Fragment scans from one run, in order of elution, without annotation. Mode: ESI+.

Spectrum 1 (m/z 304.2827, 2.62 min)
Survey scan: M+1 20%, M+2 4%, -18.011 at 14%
69.070;175, 212.231;1000

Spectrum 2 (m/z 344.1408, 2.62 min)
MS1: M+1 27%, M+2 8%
45.032;34, 85.023;34, 89.055;34, 136.059;34, 146.070;34, 150.111;34, 165.058;34, 174.112;34, 193.072;34, 207.097;101, 210.089;34, 213.036;34, 219.102;34, 225.123;34, 225.142;34, 226.138;34, 237.076;276, 240.233;34, 241.234;68, 251.068;34, 251.081;101, 252.093;1000, 252.154;101, 266.160;227, 272.119;34, 301.093;34, 327.069;34

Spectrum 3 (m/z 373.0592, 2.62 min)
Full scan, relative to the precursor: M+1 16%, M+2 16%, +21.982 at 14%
61.079;333, 85.025;1000, 314.249;333

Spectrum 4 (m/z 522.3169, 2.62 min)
60.080;31, 86.092;31, 104.105;221, 159.057;31, 184.074;1000, 339.291;31, 504.332;92, 504.373;62

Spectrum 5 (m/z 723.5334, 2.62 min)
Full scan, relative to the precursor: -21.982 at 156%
184.073;169, 540.439;56, 540.488;56, 599.474;169, 599.529;113, 664.401;56, 664.470;412, 664.495;224, 723.531;1000

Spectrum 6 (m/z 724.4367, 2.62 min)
164.004;150, 184.063;602, 184.074;1000, 341.123;150, 361.267;602, 361.286;150, 361.291;150, 364.246;301, 366.209;150, 425.222;451, 509.299;150, 522.297;150, 537.337;150, 541.397;150, 541.472;301, 550.310;150, 566.294;451, 566.314;150, 566.347;150, 583.473;150, 594.317;150, 600.496;150, 665.445;301, 665.470;602, 665.495;150, 724.427;451

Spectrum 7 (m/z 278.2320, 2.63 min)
45.031;333, 88.076;333, 100.018;333, 186.189;1000, 186.197;333, 230.227;667, 278.233;333

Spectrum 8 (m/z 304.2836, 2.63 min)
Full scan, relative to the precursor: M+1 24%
44.048;79, 69.065;79, 113.025;79, 116.051;79, 201.152;79, 201.170;79, 212.245;1000, 304.288;158

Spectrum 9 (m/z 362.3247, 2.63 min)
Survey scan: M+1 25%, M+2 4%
88.076;200, 132.102;1000, 176.124;200, 194.132;600, 194.143;600, 256.254;600, 256.267;200, 274.284;200, 318.292;400, 318.310;200

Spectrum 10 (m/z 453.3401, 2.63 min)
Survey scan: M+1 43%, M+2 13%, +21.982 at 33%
228.157;400, 322.236;200, 322.258;200, 426.347;200, 426.365;200, 435.313;1000, 435.360;600, 453.345;995

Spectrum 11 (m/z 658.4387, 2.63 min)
133.086;159, 177.108;159, 459.250;159, 459.271;477, 459.295;318, 475.333;159, 475.361;318, 475.385;159, 599.291;159, 599.374;996, 636.406;159, 636.445;318, 636.473;159, 640.372;159, 658.448;1000

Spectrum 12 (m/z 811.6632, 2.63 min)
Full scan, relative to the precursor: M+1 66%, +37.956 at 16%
184.065;1000, 703.555;313, 703.584;78, 726.444;78, 726.569;156, 752.481;78, 752.504;156

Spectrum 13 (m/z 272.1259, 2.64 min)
70.061;500, 70.068;500, 77.038;500, 86.056;500, 91.058;500, 93.069;1000, 100.078;500, 136.059;500, 140.083;1000, 165.064;500, 165.071;500, 230.135;1000, 230.152;500, 231.121;500, 272.123;500

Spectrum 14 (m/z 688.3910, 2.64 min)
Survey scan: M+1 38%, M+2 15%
86.101;166, 184.076;166, 325.292;83, 364.262;83, 489.329;83, 489.375;83, 503.291;166, 505.295;83, 505.326;331, 505.348;166, 613.304;83, 613.332;83, 629.311;1000, 629.385;164, 672.386;166, 672.408;249, 672.422;83

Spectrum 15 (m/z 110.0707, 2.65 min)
56.048;500, 66.037;1000, 81.044;500, 82.053;500, 83.066;1000, 93.042;500

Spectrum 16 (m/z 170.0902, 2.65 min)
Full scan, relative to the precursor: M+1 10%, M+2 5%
56.047;59, 77.037;51, 79.055;29, 81.042;39, 82.053;101, 83.059;471, 93.042;451, 106.062;60, 110.070;1000, 111.056;29, 124.078;39, 134.062;345, 152.071;49

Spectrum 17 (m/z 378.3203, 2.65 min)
72.080;1000, 120.080;500, 132.097;500, 228.220;500, 286.269;1000

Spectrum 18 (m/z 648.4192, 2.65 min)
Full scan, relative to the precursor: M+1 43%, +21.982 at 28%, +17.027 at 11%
133.084;34, 184.069;1000, 465.377;34, 589.282;34

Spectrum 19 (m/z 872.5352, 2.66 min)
89.056;142, 133.083;71, 177.112;142, 441.253;71, 542.470;71, 666.456;142, 666.489;284, 666.521;142, 725.509;71, 725.540;213, 725.574;71, 725.589;71, 725.619;71, 855.441;142, 855.490;142, 855.519;355, 855.568;142, 872.545;1000

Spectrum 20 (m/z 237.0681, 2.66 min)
45.032;500, 59.050;500, 69.069;500, 81.037;500, 97.044;500, 110.081;1000, 132.064;500, 138.037;500, 138.050;500, 139.054;1000, 164.119;500

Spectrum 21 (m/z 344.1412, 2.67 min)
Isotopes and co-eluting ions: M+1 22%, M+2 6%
85.030;47, 89.059;23, 165.055;35, 174.116;23, 179.055;35, 191.060;23, 205.072;23, 207.091;95, 207.113;46, 225.134;35, 237.076;371, 241.166;23, 251.077;35, 252.093;1000, 252.147;71, 265.156;23, 266.162;242, 272.123;23, 285.074;23, 301.090;58, 327.072;23

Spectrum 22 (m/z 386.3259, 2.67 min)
71.086;333, 85.028;667, 252.096;333, 386.331;1000

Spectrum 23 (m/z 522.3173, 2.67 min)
86.099;66, 104.103;165, 184.074;1000, 339.267;33, 445.244;33, 479.195;33, 504.313;33, 504.332;33, 504.357;66, 522.316;66

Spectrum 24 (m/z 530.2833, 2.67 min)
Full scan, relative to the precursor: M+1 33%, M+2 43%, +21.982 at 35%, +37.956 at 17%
57.029;250, 103.043;250, 120.969;500, 164.008;250, 389.251;1000, 389.276;500, 471.261;250, 530.288;250

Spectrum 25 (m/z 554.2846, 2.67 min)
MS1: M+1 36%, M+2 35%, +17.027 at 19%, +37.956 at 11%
91.061;164, 184.074;164, 413.242;492, 413.276;1000, 413.302;164, 511.225;164

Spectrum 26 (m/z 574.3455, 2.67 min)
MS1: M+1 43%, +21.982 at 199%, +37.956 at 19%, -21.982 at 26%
86.100;67, 104.114;67, 184.061;503, 184.072;1000, 413.245;67, 515.204;67, 515.227;67, 515.281;67, 574.341;201

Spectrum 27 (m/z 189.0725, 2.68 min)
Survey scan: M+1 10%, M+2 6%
71.050;333, 72.081;333, 107.059;1000, 107.067;667, 117.051;333, 133.081;333

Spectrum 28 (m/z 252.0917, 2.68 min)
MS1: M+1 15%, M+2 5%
132.065;56, 145.077;37, 148.016;37, 158.082;37, 159.089;187, 165.044;477, 174.120;232, 175.117;37, 191.060;74, 193.076;37, 207.089;231, 237.072;1000

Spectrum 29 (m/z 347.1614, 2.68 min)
67.057;200, 69.072;600, 83.079;200, 86.009;400, 91.055;200, 97.011;600, 107.079;200, 109.110;400, 112.038;200, 116.021;400, 119.081;200, 130.051;400, 137.094;600, 144.016;200, 154.127;800, 166.118;200, 169.065;400, 169.080;200, 178.122;200, 184.126;400, 184.137;200, 186.147;400, 189.018;200, 194.098;200, 195.088;400, 198.140;200, 212.106;1000, 212.128;400, 212.136;200, 240.069;200, 240.104;400, 244.141;600, 244.163;200, 254.094;200, 298.113;400, 330.139;400

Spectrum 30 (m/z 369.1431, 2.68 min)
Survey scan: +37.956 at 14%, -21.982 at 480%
183.998;250, 184.010;250, 255.123;250, 266.132;250, 323.134;250, 369.140;1000

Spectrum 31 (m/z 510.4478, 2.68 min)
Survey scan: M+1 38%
85.021;256, 184.080;384, 369.273;128, 400.341;256, 510.441;1000

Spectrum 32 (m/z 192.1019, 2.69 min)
103.038;500, 120.077;1000, 121.079;500, 128.051;500, 130.056;500, 146.031;500, 147.041;500, 147.064;1000, 149.042;500

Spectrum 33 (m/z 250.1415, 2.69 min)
72.042;500, 101.060;500, 114.064;1000, 114.075;1000, 115.071;500, 136.053;500, 137.063;500

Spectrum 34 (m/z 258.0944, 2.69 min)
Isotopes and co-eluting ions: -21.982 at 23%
69.067;500, 70.066;500, 98.970;500, 104.103;500, 126.060;500, 157.073;1000

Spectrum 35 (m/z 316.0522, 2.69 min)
80.941;1000, 157.075;1000, 256.109;1000, 280.262;1000

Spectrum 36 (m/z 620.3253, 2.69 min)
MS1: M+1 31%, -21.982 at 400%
86.092;158, 146.977;158, 184.078;1000, 415.275;158, 437.253;476, 437.273;158, 437.288;158, 561.205;158, 561.249;476, 561.279;317, 561.292;158, 620.319;789

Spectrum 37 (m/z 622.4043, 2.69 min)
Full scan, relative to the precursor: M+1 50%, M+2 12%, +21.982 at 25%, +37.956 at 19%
86.095;47, 146.982;47, 184.069;1000, 439.277;47, 481.391;47, 563.224;47, 563.271;47, 622.414;755

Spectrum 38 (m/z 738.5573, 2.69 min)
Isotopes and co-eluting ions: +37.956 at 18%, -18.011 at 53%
184.070;543, 184.078;272, 679.451;136, 711.527;136, 738.565;1000

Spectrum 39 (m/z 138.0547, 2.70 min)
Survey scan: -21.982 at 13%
96.050;1000

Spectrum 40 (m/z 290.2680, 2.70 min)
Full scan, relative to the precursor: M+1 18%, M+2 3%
41.040;250, 57.029;250, 86.057;250, 97.029;250, 132.089;250, 136.053;750, 150.107;1000, 150.116;250, 176.087;250, 212.101;250, 242.240;250, 244.114;250, 244.224;250, 290.265;750

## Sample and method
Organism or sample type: Homo sapiens
MS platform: ABI Sciex 6600 TripleTOF
Strain: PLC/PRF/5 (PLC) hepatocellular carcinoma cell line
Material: Cultured cells
Genotype: wild type
This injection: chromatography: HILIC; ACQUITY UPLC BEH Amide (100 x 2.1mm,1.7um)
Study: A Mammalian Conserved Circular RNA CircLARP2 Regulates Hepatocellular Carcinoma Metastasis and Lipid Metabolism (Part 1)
